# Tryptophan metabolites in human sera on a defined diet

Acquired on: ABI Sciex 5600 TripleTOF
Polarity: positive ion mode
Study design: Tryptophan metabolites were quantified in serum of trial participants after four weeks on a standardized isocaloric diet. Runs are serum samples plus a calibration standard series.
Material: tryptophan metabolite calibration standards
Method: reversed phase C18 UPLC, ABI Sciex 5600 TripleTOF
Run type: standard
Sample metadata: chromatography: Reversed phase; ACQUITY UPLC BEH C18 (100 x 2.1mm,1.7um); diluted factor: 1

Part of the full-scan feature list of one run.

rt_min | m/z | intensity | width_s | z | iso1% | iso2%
18.13 | 309.206 | 9.1e1 | 14 | - | - | -
18.13 | 193.105 | 8.7e1 | 21 | - | - | -
18.13 | 341.202 | 8.7e1 | 14 | - | - | -
18.13 | 150.041 | 8.2e1 | 21 | - | - | -
18.13 | 253.175 | 8.1e1 | 23 | - | - | -
18.13 | 193.179 | 7.9e1 | 16 | - | - | -
18.13 | 223.196 | 7.4e1 | 14 | - | - | -
18.13 | 133.114 | 7.1e1 | 23 | - | - | -
18.13 | 237.248 | 7.1e1 | 21 | - | - | -
18.13 | 144.117 | 4.8e1 | 30 | - | - | -
18.13 | 195.195 | 4.5e1 | 18 | - | - | -
18.17 | 441.352 | 2.1e2 | 16 | - | - | -
18.17 | 187.083 | 1.5e2 | 14 | - | - | -
18.17 | 185.134 | 1.2e2 | 12 | - | - | -
18.17 | 270.309 | 8.7e1 | 16 | - | - | -
18.17 | 207.196 | 7.3e1 | 16 | - | - | -
18.17 | 140.108 | 7.2e1 | 16 | - | - | -
18.17 | 281.169 | 6.2e1 | 18 | - | - | -
18.17 | 277.251 | 5.6e1 | 23 | - | - | -
18.17 | 253.246 | 5.4e1 | 21 | - | - | -
18.17 | 93.077 | 4.6e1 | 14 | - | - | -
18.17 | 98.000 | 3.7e1 | 28 | - | - | -
18.21 | 84.952 | 5.6e1 | 23 | - | - | -
18.32 | 339.189 | 1.2e2 | 23 | - | - | -
18.32 | 221.141 | 1.2e2 | 37 | - | - | -
18.32 | 239.188 | 9.6e1 | 23 | - | - | -
18.32 | 81.052 | 6.1e1 | 30 | - | - | -
18.36 | 67.046 | 7.0e1 | 69 | - | - | -
18.36 | 135.130 | 6.9e1 | 37 | - | - | -
18.36 | 66.038 | 5.9e1 | 25 | - | - | -
18.40 | 171.118 | 2.2e2 | 25 | - | - | -
18.40 | 140.082 | 2.2e2 | 21 | - | - | -
18.40 | 235.233 | 2.1e2 | 18 | - | - | -
18.40 | 229.244 | 2.0e2 | 14 | - | - | -
18.40 | 153.107 | 2.0e2 | 9 | - | - | -
18.40 | 117.970 | 2.0e2 | 18 | - | - | -
18.40 | 211.132 | 1.9e2 | 16 | - | - | -
18.40 | 96.969 | 1.9e2 | 23 | - | - | -
18.40 | 226.206 | 1.8e2 | 16 | - | - | -
18.40 | 138.992 | 1.7e2 | 18 | - | - | -
18.40 | 137.075 | 1.7e2 | 14 | - | - | -
18.40 | 251.153 | 1.7e2 | 16 | - | - | -
18.40 | 183.122 | 1.6e2 | 14 | - | - | -
18.40 | 121.112 | 1.6e2 | 23 | - | - | -
18.40 | 255.262 | 1.6e2 | 30 | - | - | -
18.40 | 253.136 | 1.6e2 | 11 | - | - | -
18.40 | 275.192 | 1.6e2 | 32 | - | - | -
18.40 | 125.105 | 1.5e2 | 14 | - | - | -
18.40 | 191.124 | 1.4e2 | 12 | - | - | -
18.40 | 280.194 | 1.4e2 | 9 | - | - | -
18.40 | 158.171 | 1.4e2 | 23 | - | - | -
18.40 | 123.093 | 1.3e2 | 7 | - | - | -
18.40 | 128.968 | 1.3e2 | 18 | - | - | -
18.40 | 107.094 | 1.3e2 | 21 | - | - | -
18.40 | 241.132 | 1.3e2 | 21 | - | - | -
18.40 | 193.179 | 1.3e2 | 55 | - | - | -
18.40 | 229.165 | 1.3e2 | 16 | - | - | -
18.40 | 381.325 | 1.1e2 | 14 | - | - | -
18.40 | 381.238 | 1.1e2 | 32 | - | - | -
18.40 | 283.205 | 1.1e2 | 28 | - | - | -
18.40 | 350.294 | 1.1e2 | 14 | - | - | -
18.40 | 158.096 | 1.1e2 | 25 | - | - | -
18.40 | 81.074 | 1.0e2 | 9 | - | - | -
18.40 | 99.956 | 1.0e2 | 16 | - | - | -
18.40 | 327.182 | 9.0e1 | 23 | - | - | -
18.40 | 145.135 | 8.5e1 | 7 | - | - | -
18.40 | 331.249 | 8.4e1 | 18 | - | - | -
18.40 | 143.120 | 8.0e1 | 30 | - | - | -
18.40 | 89.946 | 4.7e1 | 21 | - | - | -
18.44 | 357.193 | 2.2e2 | 16 | - | - | -
18.44 | 113.142 | 2.2e2 | 21 | - | - | -
18.44 | 367.344 | 2.0e2 | 14 | - | - | -
18.44 | 84.003 | 2.0e2 | 21 | - | - | -
18.44 | 97.961 | 1.9e2 | 25 | - | - | -
18.44 | 90.514 | 1.9e2 | 14 | - | - | -
18.44 | 118.096 | 1.9e2 | 23 | - | - | -
18.44 | 109.111 | 1.8e2 | 21 | - | - | -
18.44 | 103.965 | 1.6e2 | 14 | - | - | -
18.44 | 371.358 | 1.5e2 | 16 | - | - | -
18.44 | 94.073 | 1.4e2 | 21 | - | - | -
18.44 | 91.062 | 1.4e2 | 21 | - | - | -
18.44 | 70.996 | 1.3e2 | 18 | - | - | -
18.44 | 420.374 | 1.2e2 | 9 | - | - | -
18.44 | 51.013 | 1.2e2 | 23 | - | - | -
18.44 | 92.044 | 1.1e2 | 32 | - | - | -
18.44 | 253.171 | 1.1e2 | 28 | - | - | -
18.44 | 61.011 | 1.1e2 | 21 | - | - | -
18.44 | 339.260 | 1.1e2 | 14 | - | - | -
18.44 | 128.972 | 1.1e2 | 85 | - | - | -
18.44 | 195.144 | 1.0e2 | 46 | - | - | -
18.44 | 249.137 | 9.9e1 | 18 | - | - | -
18.44 | 85.947 | 9.9e1 | 21 | - | - | -
18.44 | 283.210 | 9.8e1 | 18 | - | - | -
18.44 | 163.129 | 9.6e1 | 44 | - | - | -
18.44 | 130.099 | 9.5e1 | 28 | - | - | -
18.44 | 57.056 | 9.1e1 | 23 | - | - | -
18.44 | 88.119 | 8.8e1 | 28 | - | - | -
18.44 | 123.066 | 8.7e1 | 16 | - | - | -
18.44 | 337.204 | 8.3e1 | 21 | - | - | -
18.44 | 116.154 | 7.7e1 | 74 | - | - | -
18.44 | 416.332 | 7.2e1 | 14 | - | - | -
18.44 | 229.134 | 7.1e1 | 18 | - | - | -
18.44 | 111.090 | 6.9e1 | 16 | - | - | -
18.44 | 473.411 | 6.3e1 | 14 | - | - | -
18.44 | 139.053 | 5.9e1 | 25 | - | - | -
18.44 | 64.010 | 4.9e1 | 39 | - | - | -
18.48 | 215.150 | 2.0e2 | 46 | - | - | -
18.48 | 181.103 | 1.5e2 | 25 | - | - | -
18.48 | 373.323 | 1.2e2 | 14 | - | - | -
18.48 | 129.067 | 1.2e2 | 21 | - | - | -
18.48 | 203.075 | 1.2e2 | 14 | - | - | -
18.48 | 177.184 | 1.1e2 | 25 | - | - | -
18.48 | 277.174 | 1.0e2 | 18 | - | - | -
18.48 | 240.222 | 1.0e2 | 18 | - | - | -
18.48 | 178.141 | 9.1e1 | 21 | - | - | -
18.48 | 204.159 | 8.9e1 | 14 | - | - | -
18.48 | 181.142 | 8.4e1 | 18 | - | - | -
18.48 | 332.158 | 8.4e1 | 14 | - | - | -
18.48 | 168.093 | 8.1e1 | 30 | - | - | -
18.48 | 141.973 | 6.5e1 | 25 | - | - | -
18.48 | 130.173 | 5.4e1 | 12 | - | - | -
18.48 | 405.325 | 4.5e1 | 16 | - | - | -
18.52 | 383.345 | 2.3e2 | 11 | - | - | -
18.52 | 301.179 | 1.7e2 | 18 | - | - | -
18.52 | 164.161 | 1.7e2 | 44 | - | - | -
18.52 | 193.143 | 1.5e2 | 25 | - | - | -
18.52 | 245.108 | 1.3e2 | 18 | - | - | -
18.52 | 253.211 | 1.3e2 | 14 | - | - | -
18.52 | 367.221 | 1.1e2 | 14 | - | - | -
18.52 | 229.224 | 1.1e2 | 21 | - | - | -
18.52 | 181.106 | 1.0e2 | 39 | - | - | -
18.52 | 242.146 | 7.9e1 | 16 | - | - | -
18.52 | 115.062 | 7.6e1 | 25 | - | - | -
18.55 | 270.312 | 2.3e2 | 23 | - | - | -
18.55 | 188.075 | 2.3e2 | 25 | - | - | -
18.55 | 220.206 | 2.3e2 | 21 | - | - | -
18.55 | 257.278 | 2.3e2 | 16 | - | - | -
18.55 | 213.170 | 2.1e2 | 23 | - | - | -
18.55 | 365.182 | 2.1e2 | 18 | - | - | -
18.55 | 115.104 | 2.1e2 | 25 | - | - | -
18.55 | 167.053 | 2.1e2 | 23 | - | - | -
18.55 | 171.166 | 2.0e2 | 14 | - | - | -
18.55 | 371.362 | 2.0e2 | 9 | - | - | -
18.55 | 267.155 | 1.9e2 | 11 | - | - | -
18.55 | 234.119 | 1.7e2 | 16 | - | - | -
18.55 | 487.428 | 1.7e2 | 14 | - | - | -
18.55 | 325.203 | 1.7e2 | 14 | - | - | -
18.55 | 341.346 | 1.6e2 | 18 | - | - | -
18.55 | 242.315 | 1.6e2 | 21 | - | - | -
18.55 | 221.179 | 1.6e2 | 44 | - | - | -
18.55 | 211.192 | 1.6e2 | 25 | - | - | -
18.55 | 255.728 | 1.5e2 | 14 | - | - | -
18.55 | 209.102 | 1.5e2 | 11 | - | - | -
18.55 | 281.282 | 1.4e2 | 7 | - | - | -
18.55 | 309.208 | 1.3e2 | 25 | - | - | -
18.55 | 129.081 | 1.3e2 | 30 | - | - | -
18.55 | 239.154 | 1.2e2 | 18 | - | - | -
18.55 | 271.187 | 1.2e2 | 21 | - | - | -
18.55 | 151.127 | 1.2e2 | 46 | - | - | -
18.55 | 137.127 | 1.2e2 | 14 | - | - | -
18.55 | 249.213 | 1.1e2 | 37 | - | - | -
18.55 | 163.092 | 1.1e2 | 30 | - | - | -
18.55 | 153.143 | 1.1e2 | 64 | - | - | -
18.55 | 239.264 | 1.1e2 | 18 | - | - | -
18.55 | 197.101 | 1.1e2 | 34 | - | - | -
18.55 | 327.178 | 9.7e1 | 21 | - | - | -
18.55 | 401.353 | 9.7e1 | 16 | - | - | -
18.55 | 119.096 | 9.7e1 | 14 | - | - | -
18.55 | 395.378 | 9.6e1 | 34 | - | - | -
18.55 | 309.167 | 9.4e1 | 30 | - | - | -
18.55 | 177.072 | 9.3e1 | 21 | - | - | -
18.55 | 111.127 | 8.8e1 | 51 | - | - | -
18.55 | 170.113 | 8.6e1 | 23 | - | - | -
18.55 | 341.200 | 8.4e1 | 39 | - | - | -
18.55 | 199.192 | 8.3e1 | 14 | - | - | -
18.55 | 175.167 | 8.2e1 | 25 | - | - | -
18.55 | 135.941 | 8.1e1 | 21 | - | - | -
18.55 | 417.352 | 7.7e1 | 16 | - | - | -
18.55 | 133.943 | 7.5e1 | 16 | - | - | -
18.55 | 211.120 | 7.4e1 | 11 | - | - | -
18.55 | 227.120 | 7.3e1 | 16 | - | - | -
18.55 | 147.106 | 7.2e1 | 44 | - | - | -
18.55 | 167.121 | 7.0e1 | 23 | - | - | -
18.55 | 391.255 | 6.9e1 | 23 | - | - | -
18.55 | 151.091 | 6.6e1 | 18 | - | - | -
18.55 | 101.070 | 6.5e1 | 25 | - | - | -
18.63 | 323.187 | 1.9e2 | 28 | - | - | -
18.63 | 285.167 | 1.4e2 | 14 | - | - | -
18.63 | 165.109 | 1.3e2 | 23 | - | - | -
18.63 | 271.150 | 1.3e2 | 21 | - | - | -
18.63 | 193.106 | 1.2e2 | 23 | - | - | -
18.63 | 215.116 | 1.0e2 | 39 | - | - | -
18.63 | 93.078 | 6.0e1 | 25 | - | - | -
18.63 | 74.101 | 4.2e1 | 23 | - | - | -
18.75 | 123.092 | 8.3e1 | 32 | - | - | -
18.75 | 75.049 | 5.6e1 | 16 | - | - | -
18.82 | 199.116 | 2.3e2 | 21 | - | - | -
18.82 | 171.097 | 1.5e2 | 32 | - | - | -
18.82 | 419.290 | 1.4e2 | 14 | - | - | -
18.82 | 351.300 | 1.1e2 | 23 | - | - | -
